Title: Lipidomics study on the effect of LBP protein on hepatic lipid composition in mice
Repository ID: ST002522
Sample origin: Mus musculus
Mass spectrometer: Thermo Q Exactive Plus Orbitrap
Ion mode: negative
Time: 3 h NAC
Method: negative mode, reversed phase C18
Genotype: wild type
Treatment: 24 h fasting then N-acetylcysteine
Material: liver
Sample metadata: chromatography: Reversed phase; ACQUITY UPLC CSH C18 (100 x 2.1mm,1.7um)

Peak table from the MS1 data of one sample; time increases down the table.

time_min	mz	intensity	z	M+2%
1.04	734.275	2.9e5	-	-
1.04	518.179	2.9e5	-	-
1.04	598.154	2.6e5	-	-
1.04	239.078	2.4e5	-	-
1.04	630.282	2.4e5	-	-
1.04	564.169	2.4e5	-	-
1.04	411.106	2.3e5	-	-
1.04	598.247	2.1e5	-	-
1.04	220.082	2.1e5	-	-
1.04	288.076	2.1e5	-	-
1.04	534.158	2.0e5	-	-
1.04	300.102	2.0e5	-	-
1.04	702.285	1.7e5	-	-
1.04	409.223	1.6e5	-	-
1.04	313.072	1.4e5	-	-
1.04	691.335	1.4e5	-	-
1.04	417.235	1.4e5	-	-
1.04	281.139	1.2e5	-	-
1.04	248.054	1.2e5	-	-
1.04	427.905	1.2e5	-	-
1.04	383.197	1.1e5	-	-
1.04	345.156	8.7e4	-	-
1.04	209.093	8.5e4	-	-
1.04	566.278	6.9e4	-	-
1.06	257.082	1.0e6	-	-
1.06	450.192	8.6e5	1	-
1.06	255.066	6.4e5	-	-
1.06	307.084	6.3e5	-	-
1.06	620.298	5.9e5	1	-
1.06	484.176	5.2e5	-	-
1.06	213.113	4.8e5	1	-
1.06	374.175	3.9e5	1	-
1.06	404.186	3.8e5	1	-
1.06	277.073	3.5e5	-	-
1.06	684.394	3.5e5	-	-
1.06	369.228	3.3e5	-	-
1.06	457.096	3.2e5	-	-
1.06	574.292	2.9e5	1	-
1.06	420.181	2.4e5	-	-
1.06	547.292	2.3e5	-	-
1.06	798.372	2.1e5	-	-
1.06	427.197	2.0e5	-	-
1.06	232.059	1.9e5	-	-
1.06	343.140	1.7e5	-	-
1.06	216.031	1.7e5	-	-
1.06	307.141	1.6e5	-	-
1.06	549.307	1.4e5	-	-
1.06	225.113	1.4e5	-	-
1.06	264.934	1.4e5	-	-
1.06	277.122	1.3e5	-	-
1.06	335.111	1.2e5	-	-
1.06	337.166	1.1e5	-	-
1.06	500.844	1.0e5	-	-
1.06	578.320	1.0e5	-	-
1.06	359.917	9.7e4	-	-
1.06	416.883	9.3e4	-	-
1.06	332.129	9.3e4	-	-
1.08	242.176	3.6e5	-	-
1.08	301.108	2.8e5	-	-
1.08	429.213	2.4e5	-	-
1.08	361.202	2.2e5	-	-
1.08	450.224	2.0e5	-	-
1.08	517.317	2.0e5	-	-
1.08	516.305	1.5e5	-	-
1.08	365.233	1.5e5	-	-
1.08	362.208	1.4e5	-	-
1.08	306.088	1.4e5	-	-
1.08	389.197	1.4e5	-	-
1.08	404.219	1.4e5	-	-
1.08	287.092	1.4e5	-	-
1.08	287.044	1.3e5	-	-
1.08	564.203	1.2e5	-	-
1.08	264.028	1.1e5	-	-
1.08	343.118	1.1e5	-	-
1.08	381.191	1.0e5	-	-
1.08	447.224	1.0e5	-	-
1.08	289.054	1.0e5	-	-
1.08	332.922	1.0e5	-	-
1.08	313.202	9.4e4	-	-
1.08	380.157	9.4e4	-	-
1.08	627.373	9.2e4	-	-
1.08	511.327	8.8e4	-	-
1.08	408.214	8.5e4	-	-
1.08	601.300	8.5e4	-	-
1.08	695.364	8.4e4	-	-
1.08	346.123	8.1e4	-	-
1.08	317.154	7.7e4	-	-
1.08	313.119	7.6e4	-	-
1.08	624.326	7.6e4	-	-
1.08	366.991	7.0e4	-	-
1.08	237.113	7.0e4	-	-
1.08	497.293	6.8e4	-	-
1.08	669.385	6.1e4	-	-
1.11	391.213	5.8e5	1	-
1.11	413.218	3.3e5	1	-
1.11	201.113	3.0e5	-	-
1.11	393.229	2.5e5	1	-
1.11	232.044	2.0e5	-	-
1.11	475.268	1.8e5	1	-
1.11	411.202	1.7e5	-	-
1.11	280.908	1.4e5	-	-
1.11	489.226	1.0e5	-	-
1.11	241.144	1.0e5	-	-
1.11	432.857	9.5e4	-	-
1.11	221.118	8.5e4	-	-
1.11	415.232	8.2e4	-	-
1.11	558.284	7.8e4	-	-
1.11	464.302	7.6e4	-	-
1.11	351.181	6.9e4	-	-
1.11	259.119	6.8e4	-	-
1.11	321.170	6.4e4	-	-
1.11	379.175	6.3e4	-	-
1.11	411.239	6.1e4	-	-
1.13	405.265	8.6e5	1	-
1.13	489.322	3.2e5	1	-
1.13	327.218	2.3e5	1	-
1.13	531.297	1.4e5	1	-
1.13	503.337	1.4e5	-	-
1.13	279.102	1.3e5	-	-
1.13	364.870	1.2e5	-	-
1.13	227.129	1.2e5	-	-
1.13	348.896	1.0e5	-	-
1.13	743.376	9.8e4	-	-
1.13	523.328	9.7e4	-	-
1.13	577.339	8.9e4	-	-
1.13	365.197	8.2e4	-	-
1.13	383.208	7.7e4	-	-
1.13	263.128	7.6e4	-	-
1.13	263.097	7.4e4	-	-
1.13	439.234	7.3e4	-	-
1.13	377.197	6.8e4	-	-
1.13	485.291	6.2e4	-	-
1.15	679.370	9.7e5	1	-
1.15	451.270	7.8e5	1	-
1.15	420.250	3.1e5	1	-
1.15	371.023	2.4e5	1	-
1.15	253.087	2.2e5	-	-
1.15	487.307	2.1e5	1	-
1.15	374.244	1.9e5	-	-
1.15	445.208	1.3e5	-	-
1.15	229.144	1.3e5	-	-
1.15	580.327	1.3e5	1	-
1.15	395.207	1.2e5	-	-
1.15	267.160	1.1e5	-	-
1.15	458.203	1.1e5	-	-
1.15	513.343	1.1e5	-	-
1.15	223.134	1.1e5	-	-
1.15	516.818	1.0e5	-	-
1.15	448.831	1.0e5	-	-
1.15	461.203	1.0e5	-	-
1.15	363.218	9.9e4	-	-
1.15	600.781	8.9e4	-	-
1.15	584.807	8.5e4	-	-
1.15	492.276	8.0e4	-	-
1.15	426.146	7.9e4	-	-
1.15	498.930	7.9e4	-	-
1.15	720.397	7.2e4	-	-
1.15	684.742	6.3e4	-	-
1.15	282.049	6.1e4	-	-
1.18	353.233	6.4e5	1	-
1.18	534.228	6.4e5	1	8
1.18	491.242	5.1e5	1	15
1.18	681.386	4.9e5	1	-
1.18	567.295	3.8e5	1	-
1.18	351.218	3.3e5	1	-
1.18	377.233	2.7e5	1	-
1.18	471.312	2.1e5	1	-
1.18	393.264	1.9e5	1	-
1.18	331.191	1.9e5	-	-
1.18	349.202	1.9e5	-	-
1.18	325.202	1.3e5	-	-
1.18	375.217	1.2e5	-	-
1.18	295.025	1.2e5	-	-
1.18	651.412	1.1e5	1	-
1.18	385.187	1.1e5	-	-
1.18	628.326	1.1e5	-	-
1.18	596.323	9.1e4	-	-
1.18	296.882	8.4e4	-	-
1.18	207.139	8.0e4	-	-
1.18	255.103	7.9e4	-	-
1.18	431.265	7.2e4	-	-
1.18	465.322	6.5e4	-	-
1.18	545.312	6.5e4	-	-
1.18	235.134	6.2e4	-	-
1.18	355.249	6.1e4	-	-
1.20	236.078	6.1e5	1	-
1.20	569.311	2.0e5	1	-
1.20	304.047	2.0e5	-	-
1.20	333.207	1.9e5	-	-
1.20	395.244	1.2e5	-	-
1.20	307.191	1.1e5	-	-
1.20	253.144	9.4e4	-	-
1.20	532.792	8.4e4	-	-
1.20	585.285	7.8e4	-	-
1.20	575.204	7.1e4	-	-
1.20	243.160	6.8e4	-	-
1.20	616.754	6.2e4	-	-
1.20	409.187	6.2e4	-	-
1.22	267.114	5.6e5	1	-
1.22	540.273	2.4e5	1	-
1.22	583.271	1.3e5	-	-
1.22	255.160	9.4e4	-	-
1.22	329.176	8.8e4	-	-
1.22	261.149	8.0e4	-	-
1.22	495.297	7.9e4	-	-
1.22	317.176	6.5e4	-	-
1.22	600.250	6.2e4	-	-
1.24	474.198	6.4e5	1	-
1.24	431.184	3.4e5	1	-
1.24	257.176	2.2e5	1	-
1.24	397.223	2.2e5	1	-
1.24	309.171	2.0e5	1	-
1.24	371.244	1.9e5	-	-
1.24	459.203	1.8e5	-	-
1.24	220.146	1.2e5	-	-
1.24	516.273	1.0e5	-	-
1.24	358.206	9.6e4	-	-
1.24	396.994	8.1e4	-	-
1.24	281.176	7.7e4	-	-
1.24	511.215	7.4e4	-	-
1.24	443.192	7.3e4	-	-
1.24	377.137	7.3e4	-	-
1.24	493.353	6.4e4	-	-
1.27	239.129	1.1e6	1	-
1.27	335.223	8.3e5	1	-
1.27	236.105	5.8e5	1	-
1.27	221.154	3.8e5	1	-
1.27	601.247	2.0e5	1	-
1.27	297.153	1.2e5	-	-
1.27	372.185	1.1e5	1	-
1.27	604.327	1.0e5	-	-
1.27	361.164	9.5e4	-	-
1.27	445.296	8.7e4	-	-
1.27	379.249	7.7e4	-	-
1.29	408.222	3.2e5	-	-
1.29	588.176	3.1e5	1	-
1.29	359.223	2.6e5	-	-
1.29	497.349	1.3e5	1	-
1.29	513.122	1.0e5	-	-
1.29	726.104	9.6e4	1	-
1.29	303.197	6.4e4	-	-
1.29	263.165	6.2e4	-	-
1.29	495.333	6.1e4	-	-
1.31	384.221	6.5e5	1	-
1.31	309.207	5.1e5	1	-
1.31	287.223	2.2e5	-	-
1.31	473.327	1.3e5	1	-
1.31	267.196	1.2e5	-	-
1.31	664.066	8.9e4	-	-
1.31	397.200	7.6e4	-	-
1.31	381.227	7.5e4	-	-
1.31	363.244	6.4e4	-	-
1.33	413.163	8.1e4	-	-
1.33	1124.377	7.0e4	1	98
1.33	429.226	6.1e4	-	-
1.36	311.169	5.8e5	1	7
1.36	643.289	1.0e5	-	-
1.36	379.122	6.2e4	-	-
1.38	610.316	5.5e5	1	-
1.38	356.914	2.4e5	1	-
1.38	703.250	1.2e5	1	-
1.40	265.123	6.9e5	1	-
1.40	555.273	3.7e5	1	-
1.40	319.155	1.6e5	-	-
1.40	687.277	1.2e5	-	-
1.40	281.248	7.8e4	-	-
1.40	243.196	6.2e4	-	-
1.42	360.221	4.7e5	1	-
1.42	595.290	4.7e5	1	-
1.42	536.299	4.0e5	1	-
1.42	432.221	3.9e5	1	-
1.42	502.294	1.9e5	-	-
1.42	389.269	1.4e5	-	-
1.42	421.225	1.2e5	-	-
1.42	470.199	9.4e4	-	-
1.42	448.247	8.8e4	-	-
1.42	324.200	8.4e4	-	-
1.42	528.273	7.9e4	-	-
1.42	526.294	7.8e4	-	-
1.42	413.181	6.3e4	-	-
1.45	363.255	4.0e5	-	-
1.45	239.165	3.4e5	-	-
1.45	531.273	3.1e5	-	-
1.45	454.224	2.3e5	-	-
1.45	279.196	1.9e5	-	-
1.45	447.312	1.7e5	1	-
1.45	570.165	1.3e5	-	-
1.45	249.149	1.1e5	-	-
1.45	206.972	1.1e5	-	-
1.45	391.226	8.3e4	-	-
1.47	317.212	1.1e6	1	-
1.47	285.207	7.8e5	-	-
1.47	696.293	5.9e5	1	-
1.47	483.312	4.6e5	1	-
1.47	456.187	4.2e5	1	-
1.47	436.253	1.8e5	-	-
1.47	339.254	1.7e5	-	-
1.47	261.978	1.7e5	-	-
1.47	477.249	1.6e5	-	-
1.47	265.181	1.0e5	-	-
1.49	315.254	1.0e6	1	-
1.49	251.165	8.1e5	1	-
1.49	341.212	4.5e5	-	-
1.49	437.291	4.1e5	-	-
1.49	443.153	1.1e5	-	-
1.52	680.318	8.4e5	1	-
1.52	1179.663	8.0e5	1	-
1.54	434.237	1.0e6	1	-
1.54	608.240	7.0e5	-	-
1.54	283.191	4.1e5	-	-
1.54	233.154	2.8e5	-	-
1.54	315.196	2.6e5	-	-
1.54	297.207	2.4e5	-	-
1.54	726.309	2.2e5	-	-
1.54	742.288	2.0e5	-	-
1.56	1155.664	1.0e6	1	46
1.56	662.332	7.0e5	-	-
1.56	395.153	6.6e5	-	-
1.56	704.342	3.3e5	-	-
1.56	250.951	2.6e5	-	-
1.56	538.294	2.5e5	-	-
1.56	291.197	2.3e5	-	-
1.58	341.179	6.4e5	-	-
1.58	569.271	3.3e5	-	-
1.58	654.235	2.5e5	-	-
1.58	1017.594	2.1e5	-	-
1.60	676.312	5.1e5	-	-
1.60	552.273	4.1e5	-	-
1.60	241.181	2.5e5	-	-
1.63	301.220	7.4e5	-	-
1.63	447.251	3.7e5	-	-
1.65	571.289	8.4e5	-	-
1.65	638.331	4.9e5	-	-
1.65	328.236	3.7e5	-	-
1.65	648.292	2.3e5	-	-
1.67	1001.564	1.1e6	1	-
1.67	1083.664	1.1e6	1	23
1.67	419.153	4.6e5	-	-
1.67	424.247	3.0e5	-	-
1.69	279.233	9.4e5	-	-
1.69	345.243	7.7e5	-	-
1.69	297.243	7.4e5	-	-
1.69	744.349	7.3e5	1	-
1.69	267.197	4.9e5	-	-
1.69	609.324	3.3e5	-	-
1.72	995.612	8.9e5	1	-
1.72	528.273	7.5e5	-	-
1.72	720.348	5.1e5	-	-
1.72	597.306	4.8e5	-	-
1.72	265.148	2.7e5	-	-
1.74	355.195	9.7e5	-	-
1.74	977.565	6.4e5	1	-
1.74	480.274	3.2e5	-	-
1.74	321.243	2.5e5	-	-
1.76	544.266	9.8e5	-	-
1.76	476.319	3.9e5	-	-
1.76	506.289	3.2e5	-	-
1.76	397.169	1.9e5	-	-
1.78	414.266	2.8e5	-	-
1.78	367.105	1.8e5	-	-
1.78	560.239	1.3e5	-	-
1.78	606.236	1.2e5	-	-
1.81	318.215	1.4e5	-	-
1.81	612.254	1.1e5	-	-
1.81	520.305	8.6e4	-	-
1.83	438.262	1.0e6	1	-
1.83	489.278	4.9e5	1	-
1.83	243.196	3.0e5	-	-
1.83	398.200	1.9e5	-	-
1.83	390.264	1.7e5	-	-
1.83	341.212	9.6e4	-	-
1.83	315.254	8.9e4	-	-
1.85	293.212	1.1e6	-	-
1.85	552.331	8.9e5	1	-
1.85	530.324	1.8e5	-	-
1.85	348.255	1.5e5	-	-
1.85	216.997	1.3e5	-	-
1.85	357.055	9.3e4	-	-
1.87	473.282	6.7e5	1	-
1.87	384.255	2.9e5	-	-
1.87	352.098	1.8e5	-	-
1.87	594.282	1.4e5	-	-
1.87	337.238	1.1e5	-	-
1.87	249.149	1.0e5	-	-
1.89	366.265	4.6e5	1	-
1.89	653.227	3.0e5	-	-
1.89	585.304	1.3e5	-	-
1.89	607.238	1.3e5	-	-
1.89	347.259	1.1e5	-	-
1.89	868.576	8.3e4	-	-
1.92	971.612	4.5e5	1	-
1.92	1059.664	3.5e5	1	-
1.92	898.587	1.5e5	-	-
1.94	423.252	4.1e5	-	-
1.94	511.290	3.8e5	-	-
1.94	624.294	3.6e5	-	-
1.94	557.320	2.5e5	-	-
1.94	369.312	2.4e5	-	-
1.96	539.250	1.1e6	-	-
1.96	269.212	6.8e5	-	-
